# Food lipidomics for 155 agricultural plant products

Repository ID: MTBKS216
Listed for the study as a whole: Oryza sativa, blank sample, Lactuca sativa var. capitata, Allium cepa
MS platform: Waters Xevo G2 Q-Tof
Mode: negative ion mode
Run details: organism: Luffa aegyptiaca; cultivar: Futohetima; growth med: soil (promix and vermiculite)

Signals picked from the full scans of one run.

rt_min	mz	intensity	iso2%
2.42	853.4656	2.9e2	-
2.42	755.4202	7.9e2	-
2.42	255.8203	6.6e2	-
2.42	121.0427	4.3e2	-
2.42	1013.5537	3.1e2	-
2.43	610.3802	4.4e2	-
2.43	767.4651	2.3e2	-
2.44	180.8415	7.0e2	-
2.44	221.8408	6.8e2	-
2.44	708.4351	4.3e2	-
2.44	695.4641	6.1e2	-
2.44	636.3896	3.8e2	-
2.44	144.9211	3.2e2	-
2.45	789.4515	3.5e2	-
2.45	870.4738	3.2e2	-
2.45	694.4509	2.4e2	-
2.45	662.4089	6.3e2	-
2.45	691.4262	3.7e2	-
2.45	1019.5329	3.2e2	-
2.46	816.4805	3.7e2	-
2.46	647.4314	7.7e2	-
2.47	162.8425	2.0e2	-
2.48	150.0721	2.0e2	-
2.48	853.4766	5.9e2	-
2.48	106.0386	2.2e2	-
2.48	636.4284	7.3e2	-
2.48	671.4628	4.9e2	-
2.48	869.4889	3.2e2	-
2.48	322.7180	2.4e2	-
2.49	299.8672	2.6e2	-
2.49	847.4984	4.8e2	-
2.49	848.4900	3.4e2	-
2.49	863.4935	2.6e2	-
2.49	263.8876	2.5e2	-
2.50	107.0268	2.1e2	-
2.50	691.4397	3.1e2	-
2.50	106.0410	2.7e2	-
2.51	255.8206	4.1e2	-
2.51	160.8433	3.1e2	-
2.51	841.4856	2.6e2	-
2.51	760.2557	2.2e2	-
2.52	637.4105	3.3e2	-
2.52	669.4584	6.7e2	-
2.53	221.8417	6.7e2	-
2.53	746.4700	5.3e2	-
2.53	847.4816	5.2e2	-
2.53	691.4328	3.9e2	-
2.53	320.7086	2.0e2	-
2.54	852.5141	2.9e2	-
2.54	136.0526	2.6e2	-
2.54	867.5155	2.4e2	-
2.54	767.4404	2.2e2	-
2.54	843.4814	2.0e2	-
2.55	695.4501	2.2e2	-
2.55	180.8378	7.7e2	-
2.55	1156.6576	4.5e2	-
2.55	762.2551	3.8e2	-
2.55	663.4332	2.2e2	-
2.56	1156.0050	3.6e2	-
2.56	116.9296	2.1e2	-
2.56	180.8414	6.4e2	-
2.56	320.7197	3.5e2	-
2.56	775.4747	2.2e2	-
2.56	225.8015	2.2e2	-
2.56	144.8812	2.7e2	-
2.57	195.8124	6.5e2	-
2.57	257.8207	6.3e2	-
2.57	123.0578	2.8e2	-
2.57	693.4638	3.8e2	-
2.57	690.4133	2.0e2	-
2.58	779.4597	3.5e2	-
2.58	662.4123	2.9e2	-
2.58	905.5009	2.1e2	-
2.58	670.4579	4.9e2	-
2.58	663.4179	2.3e2	-
2.59	691.4277	6.1e2	-
2.59	142.8846	2.9e2	-
2.59	906.5308	3.6e2	-
2.59	854.4853	4.2e2	-
2.59	672.4743	3.0e2	-
2.60	634.4105	5.4e2	-
2.60	101.9340	2.5e2	-
2.60	255.8223	5.5e2	-
2.60	852.5248	5.1e2	-
2.60	843.5009	3.4e2	-
2.60	637.3857	2.9e2	-
2.60	136.0488	2.4e2	-
2.60	243.8990	2.1e2	-
2.61	853.4731	7.3e2	-
2.61	760.2494	2.3e2	-
2.61	845.4744	6.6e2	-
2.61	695.4579	4.6e2	-
2.61	872.5304	2.8e2	-
2.61	755.4478	2.1e2	-
2.61	693.4506	3.6e2	-
2.62	107.0260	2.8e2	-
2.62	916.5437	6.2e2	-
2.62	821.5126	5.3e2	-
2.63	859.4857	3.2e2	-
2.63	320.7224	2.4e2	-
2.63	841.4843	6.7e2	-
2.63	822.5077	6.0e2	-
2.63	857.4871	5.8e2	-
2.63	885.5188	4.1e2	-
2.63	322.7146	2.6e2	-
2.64	916.5596	7.4e2	-
2.64	884.5043	6.1e2	-
2.64	692.4522	3.8e2	-
2.64	903.4803	2.2e2	-
2.64	144.9264	2.6e2	-
2.64	919.4797	2.5e2	-
2.65	860.4800	3.7e2	-
2.65	917.5785	3.4e2	-
2.65	966.4958	3.1e2	-
2.65	843.4988	2.7e2	-
2.65	123.0576	2.2e2	-
2.65	784.4737	6.6e2	-
2.65	691.4429	2.9e2	-
2.65	981.4950	2.4e2	-
2.66	852.5153	6.8e2	-
2.66	821.5130	5.3e2	-
2.66	221.8473	4.1e2	-
2.66	858.4972	3.6e2	-
2.67	669.4561	7.9e2	-
2.67	671.4577	4.1e2	-
2.67	842.4969	3.5e2	-
2.67	180.8411	7.7e2	-
2.67	259.8154	2.9e2	-
2.67	137.0083	2.7e2	-
2.67	223.8438	2.2e2	-
2.67	692.4388	2.1e2	-
2.68	142.8831	5.0e2	-
2.68	695.4634	3.6e2	-
2.68	121.0402	2.7e2	-
2.68	257.8234	4.7e2	-
2.68	134.0387	2.7e2	-
2.69	916.5713	4.3e2	-
2.69	694.4552	2.1e2	-
2.70	255.8210	5.6e2	-
2.70	868.5171	4.9e2	-
2.70	123.0551	3.3e2	-
2.70	160.8415	3.3e2	-
2.70	805.5055	2.2e2	-
2.70	1128.5651	4.2e2	-
2.70	1007.5451	3.7e2	-
2.70	1111.5564	2.7e2	-
2.70	243.8973	2.7e2	-
2.70	148.0540	2.3e2	-
2.71	257.8201	6.0e2	-
2.71	760.2451	4.4e2	-
2.71	693.4476	3.6e2	-
2.71	811.5018	2.6e2	-
2.71	1072.5405	2.2e2	-
2.72	1032.5725	4.6e2	-
2.72	647.4323	2.9e2	-
2.72	645.4203	7.6e2	-
2.72	670.4514	6.0e2	-
2.72	999.5885	5.3e2	-
2.72	970.5870	4.5e2	-
2.72	659.4172	3.3e2	-
2.72	950.5691	3.0e2	-
2.72	849.5072	2.4e2	-
2.72	985.5296	2.1e2	-
2.73	697.4794	2.0e2	-
2.73	646.4311	5.9e2	-
2.73	1000.6009	2.2e2	-
2.74	635.3931	3.1e2	-
2.74	1081.5596	2.2e2	-
2.74	761.2561	2.0e2	-
2.74	691.4266	6.3e2	-
2.74	1071.5210	3.2e2	-
2.74	1056.5777	2.6e2	-
2.75	995.5675	5.1e2	-
2.75	101.9356	3.1e2	-
2.75	1049.5220	2.3e2	-
2.75	1012.5829	2.0e2	-
2.75	1065.5319	7.0e2	-
2.75	989.5453	5.7e2	30
2.75	257.8199	5.5e2	-
2.75	255.8182	4.6e2	-
2.75	123.0519	2.5e2	-
2.75	121.0438	2.5e2	-
2.75	1007.5461	2.5e2	-
2.75	850.5055	2.3e2	-
2.75	107.0234	2.1e2	-
2.75	137.0073	2.1e2	-
2.76	1052.6033	3.6e2	-
2.76	1129.5399	3.1e2	-
2.76	831.4984	5.3e2	-
2.76	1112.5425	4.4e2	-
2.76	691.4409	3.2e2	-
2.76	106.0380	2.3e2	-
2.76	646.4214	2.3e2	-
2.76	916.5404	2.1e2	-
2.77	465.3050	3.3e2	-
2.77	1016.5725	3.1e2	-
2.77	122.0355	2.1e2	-
2.78	1005.5260	4.6e2	-
2.78	988.5370	4.6e2	-
2.78	144.8846	3.0e2	-
